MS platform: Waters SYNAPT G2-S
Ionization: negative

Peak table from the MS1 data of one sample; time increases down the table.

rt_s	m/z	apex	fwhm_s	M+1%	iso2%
658	730.702	2.3e2	32	-	-
658	263.957	2.1e2	65	-	-
661	338.861	8.8e2	158	-	-
661	837.670	4.3e2	37	-	-
661	256.898	3.9e2	25	-	-
661	802.697	2.8e2	48	-	-
661	772.683	2.7e2	64	-	-
661	553.847	2.6e2	70	-	-
666	125.928	6.3e2	126	-	-
666	424.817	4.1e2	195	-	-
666	676.688	4.1e2	50	-	-
666	272.873	3.1e2	44	-	-
666	340.997	2.7e2	96	-	-
666	800.616	2.5e2	50	-	-
666	469.891	1.8e2	32	-	-
669	704.791	1.0e3	28	-	-
669	574.762	8.8e2	80	-	-
669	506.782	4.4e2	20	-	-
669	202.927	2.9e2	28	-	-
669	588.788	1.5e2	28	-	-
674	113.988	4.3e2	130	-	-
674	524.749	3.3e2	77	-	-
674	662.725	3.0e2	28	-	-
674	271.060	3.0e2	48	-	-
674	716.681	2.6e2	17	-	-
674	317.947	2.5e2	40	-	-
674	784.729	2.1e2	48	-	-
678	826.641	6.1e2	97	-	-
678	410.303	4.0e2	23	-	-
678	442.799	2.5e2	37	-	-
678	848.620	2.4e2	52	-	-
678	401.904	2.2e2	52	-	-
682	616.731	1.0e3	33	-	-
682	350.888	8.9e2	173	-	-
682	380.835	7.8e2	158	-	-
682	558.788	6.7e2	138	-	-
682	250.141	3.5e2	125	-	-
682	130.957	3.1e2	110	-	-
682	740.735	2.4e2	78	-	-
686	674.695	7.4e2	110	-	-
686	590.735	5.8e2	191	-	-
686	585.794	5.1e2	20	-	-
686	830.728	4.1e2	52	-	-
686	844.652	3.4e2	61	-	-
686	672.749	2.3e2	80	-	-
686	166.954	2.0e2	48	-	-
686	346.868	1.7e2	73	-	-
686	100.924	1.5e2	45	-	-
689	684.721	1.6e3	77	-	-
689	778.721	5.8e2	110	-	-
689	780.713	4.8e2	25	-	-
689	760.649	4.7e2	90	-	-
689	464.787	4.7e2	113	-	-
689	676.693	4.2e2	106	-	-
689	721.765	2.9e2	57	-	-
689	458.859	2.3e2	32	-	-
689	843.691	2.2e2	48	-	-
689	132.868	1.7e2	32	-	-
694	632.713	5.3e2	68	-	-
694	256.899	3.7e2	130	-	-
694	239.064	3.3e2	93	-	-
694	834.654	3.1e2	28	-	-
694	165.040	2.3e2	36	-	-
698	138.019	4.2e2	28	-	-
698	425.250	4.2e2	65	-	-
698	830.675	2.4e2	43	-	-
702	379.148	1.2e3	56	22	-
702	660.719	6.9e2	157	-	-
702	270.876	5.7e2	146	-	-
702	638.806	4.5e2	60	-	-
702	847.696	3.5e2	73	-	-
702	845.654	3.0e2	90	-	-
702	179.054	2.9e2	35	-	-
702	209.077	2.5e2	125	-	-
706	522.750	4.5e2	36	-	-
706	428.829	4.1e2	43	-	-
706	816.678	4.0e2	60	58	-
706	328.900	3.4e2	45	-	-
706	837.681	3.1e2	41	-	-
706	846.609	2.4e2	113	-	-
706	788.655	2.2e2	93	-	-
706	730.706	1.9e2	28	-	-
711	532.778	1.5e3	146	-	-
711	380.840	5.7e2	36	-	-
711	183.010	5.6e2	56	-	-
711	395.121	4.5e2	53	-	-
711	344.872	4.3e2	28	-	-
711	832.653	2.8e2	32	-	-
711	396.881	2.2e2	77	-	-
711	849.657	1.8e2	45	-	-
714	213.035	4.3e2	153	-	-
714	569.823	4.0e2	45	-	-
714	838.714	2.9e2	56	-	-
714	622.828	2.6e2	108	-	-
714	756.800	2.0e2	15	-	-
718	450.819	6.2e2	32	-	-
718	548.755	4.9e2	80	-	-
718	824.699	3.4e2	41	-	-
718	818.679	2.4e2	72	-	-
718	286.849	2.4e2	85	-	-
